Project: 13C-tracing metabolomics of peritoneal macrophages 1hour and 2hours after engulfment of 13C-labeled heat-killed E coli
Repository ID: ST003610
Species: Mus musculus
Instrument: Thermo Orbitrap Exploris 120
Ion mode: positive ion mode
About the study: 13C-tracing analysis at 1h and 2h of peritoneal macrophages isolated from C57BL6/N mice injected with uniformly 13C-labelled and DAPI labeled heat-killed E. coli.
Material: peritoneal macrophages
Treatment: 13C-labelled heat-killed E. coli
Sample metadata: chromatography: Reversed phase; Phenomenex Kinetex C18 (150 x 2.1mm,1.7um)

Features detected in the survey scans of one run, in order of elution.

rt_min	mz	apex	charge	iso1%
2.92	488.311	1.0e5	-	-
2.92	721.508	8.2e4	-	-
2.92	110.522	7.3e4	-	-
2.92	466.329	4.3e5	-	-
2.92	233.151	1.0e5	-	-
2.92	231.135	8.1e4	-	-
2.92	249.182	5.0e4	-	-
2.93	672.526	6.2e5	1	40
2.93	677.482	1.0e5	1	35
2.93	408.308	9.4e4	-	-
2.93	413.324	6.5e5	1	28
2.93	226.180	1.2e5	-	-
2.93	228.196	9.3e4	-	-
2.93	484.366	8.0e4	-	-
2.93	90.507	2.8e5	-	-
2.93	100.510	1.7e5	-	-
2.94	99.055	1.1e6	-	-
2.94	97.076	9.0e5	-	-
2.94	628.500	8.8e5	1	34
2.94	110.071	8.7e5	-	-
2.94	101.071	7.5e5	-	-
2.94	122.071	4.2e5	-	-
2.94	101.035	4.0e5	-	-
2.94	175.098	1.5e5	-	-
2.94	633.455	1.4e5	1	37
2.95	110.522	6.9e4	-	-
2.96	584.474	1.1e6	1	31
2.96	126.103	1.0e6	-	-
2.96	87.092	9.4e5	-	-
2.96	128.118	9.3e5	-	-
2.96	111.092	6.3e5	-	-
2.96	114.103	1.9e5	-	-
2.96	589.429	1.6e5	1	36
2.96	72.081	9.2e4	-	-
2.97	774.544	8.4e5	1	50
2.97	439.339	6.4e4	-	-
2.97	369.384	5.6e4	-	-
2.97	545.403	2.6e5	1	28
2.97	357.147	8.1e4	-	-
2.97	795.574	5.1e4	-	-
2.98	496.421	1.0e6	1	28
2.98	228.196	1.9e5	-	-
2.98	112.520	1.2e5	-	-
2.98	244.191	1.1e5	-	-
2.98	188.979	7.3e4	-	-
2.98	576.466	5.9e4	-	-
2.99	501.376	3.6e5	1	31
2.99	226.180	1.1e5	-	-
2.99	554.393	2.5e5	-	-
3.00	452.395	7.6e5	1	26
3.00	457.350	5.0e5	1	26
3.00	572.419	9.2e4	-	-
3.00	566.176	8.8e4	1	41
3.01	111.092	5.9e5	-	-
3.01	768.554	4.5e5	1	49
3.01	408.368	2.5e5	1	24
3.01	413.324	2.0e5	-	-
3.01	797.529	1.2e5	-	-
3.01	391.342	8.1e4	-	-
3.01	126.103	9.0e5	-	-
3.01	97.076	7.4e5	-	-
3.01	99.092	2.3e5	-	-
3.01	140.118	2.2e5	-	-
3.01	114.103	1.8e5	-	-
3.01	109.076	1.4e5	-	-
3.01	550.406	1.0e5	2	67
3.01	96.056	6.8e4	-	-
3.02	99.055	1.1e6	1	4
3.02	101.035	3.7e5	-	-
3.02	140.082	3.4e5	-	-
3.02	95.061	1.5e5	-	-
3.02	107.061	1.2e5	-	-
3.02	528.393	1.2e5	2	70
3.02	112.520	9.5e4	-	-
3.02	369.298	8.8e4	-	-
3.02	364.342	7.3e4	-	-
3.03	393.206	2.9e5	1	20
3.03	112.018	1.1e6	-	-
3.03	415.188	1.6e5	-	-
3.03	175.098	1.1e5	-	-
3.04	754.537	5.4e5	1	44
3.04	802.536	4.2e5	1	46
3.04	768.588	2.6e5	1	48
3.04	796.526	2.3e5	-	-
3.04	506.379	1.5e5	2	78
3.04	742.573	1.3e5	1	59
3.04	776.521	1.1e5	1	44
3.04	794.604	6.2e4	1	48
3.04	134.071	5.2e4	-	-
3.05	129.066	1.6e5	-	-
3.05	395.220	7.8e4	-	-
3.05	508.857	6.8e4	2	67
3.05	123.092	5.1e4	-	-
3.05	560.502	1.7e5	-	-
3.05	112.520	9.0e4	-	-
3.05	557.413	5.6e4	-	-
3.05	443.205	5.3e4	-	-
3.06	484.366	2.1e5	2	48
3.06	790.537	1.5e5	-	-
3.06	884.608	9.7e4	1	63
3.06	486.844	8.5e4	-	-
3.06	582.458	5.1e4	-	-
3.06	538.520	1.7e5	-	-
3.06	328.321	8.7e4	-	-
3.06	862.625	1.5e5	1	48
3.06	818.508	7.6e4	1	62
3.07	462.353	1.5e5	2	59
3.07	464.831	1.3e5	2	35
3.07	561.505	7.1e4	-	-
3.08	97.076	8.9e5	-	-
3.08	344.262	1.5e5	1	24
3.08	406.329	7.0e4	-	-
3.08	539.523	6.3e4	-	-
3.09	862.648	5.5e4	-	-
3.09	70.065	1.4e5	-	-
3.09	442.818	6.3e4	-	-
3.10	371.163	1.0e5	-	-
3.10	491.374	5.4e4	-	-
3.11	818.623	1.0e5	1	47
3.11	487.231	7.4e4	-	-
3.11	126.103	1.1e6	-	-
3.11	128.118	9.8e5	1	6
3.11	87.092	9.7e5	-	-
3.11	112.087	7.1e5	-	-
3.11	123.079	3.5e5	-	-
3.11	113.107	2.6e5	-	-
3.11	125.107	1.6e5	-	-
3.11	112.520	7.6e4	-	-
3.11	144.113	6.3e4	-	-
3.11	130.134	5.9e4	-	-
3.11	129.102	5.3e4	-	-
3.11	156.150	5.0e4	-	-
3.11	175.098	1.5e5	-	-
3.12	407.436	1.7e5	1	32
3.12	791.541	7.2e4	-	-
3.12	774.594	1.9e5	1	52
3.13	370.277	9.9e4	-	-
3.13	733.519	5.9e4	-	-
3.13	362.926	9.5e4	-	-
3.13	531.258	8.8e4	-	-
3.14	730.568	3.3e5	1	39
3.14	164.043	5.2e4	-	-
3.14	735.523	7.9e4	-	-
3.15	429.373	1.8e5	1	31
3.15	711.505	8.5e4	2	87
3.15	814.537	7.9e4	-	-
3.15	575.284	6.1e4	-	-
3.15	689.492	1.1e5	2	78
3.15	686.542	4.1e5	1	37
3.15	457.287	1.1e5	1	31
3.15	112.520	9.5e4	-	-
3.15	691.497	9.5e4	1	26
3.15	479.269	5.8e4	-	-
3.16	326.877	1.1e5	-	-
3.17	667.479	1.6e5	2	72
3.17	669.957	7.6e4	2	67
3.17	642.515	6.3e5	1	33
3.17	647.472	1.3e5	1	33
3.19	645.466	1.7e5	2	69
3.19	647.944	7.9e4	2	73
3.19	598.489	6.6e5	1	35
3.19	628.195	6.3e5	1	50
3.19	603.445	1.8e5	1	40
3.19	633.150	1.2e5	1	57
3.20	112.520	7.6e4	-	-
3.20	625.931	1.1e5	2	55
3.20	554.463	6.5e5	1	35
3.20	559.418	3.2e5	1	30
3.20	623.453	2.0e5	2	72
3.20	175.098	1.1e5	-	-
3.20	202.109	1.0e5	-	-
3.22	610.184	8.3e5	-	-
3.22	172.115	2.8e5	1	9
3.22	601.440	2.1e5	2	73
3.22	603.918	9.6e4	2	75
3.22	431.165	8.8e4	-	-
3.22	473.103	7.5e4	-	-
3.22	204.088	5.2e4	-	-
3.22	510.437	5.6e5	1	29
3.22	471.105	1.4e5	-	-
3.22	202.109	8.6e4	-	-
3.23	515.392	4.6e5	1	29
3.23	612.181	2.7e5	-	-
3.23	606.395	5.3e4	2	75
3.23	614.179	5.0e4	-	-
3.23	804.552	7.2e5	1	46
3.23	781.556	6.2e5	-	-
3.23	810.600	3.3e5	1	51
3.23	809.590	1.6e5	-	-
3.23	769.592	1.3e5	-	-
3.23	788.557	1.3e5	-	-
3.23	581.904	1.1e5	2	60
3.23	796.623	7.4e4	-	-
3.23	794.604	6.2e4	-	-
3.24	471.366	4.5e5	1	30
3.24	466.410	4.2e5	1	22
3.24	579.427	2.0e5	2	64
3.24	444.384	7.9e4	-	-
3.24	584.382	5.8e4	2	65
3.25	611.185	4.3e5	-	-
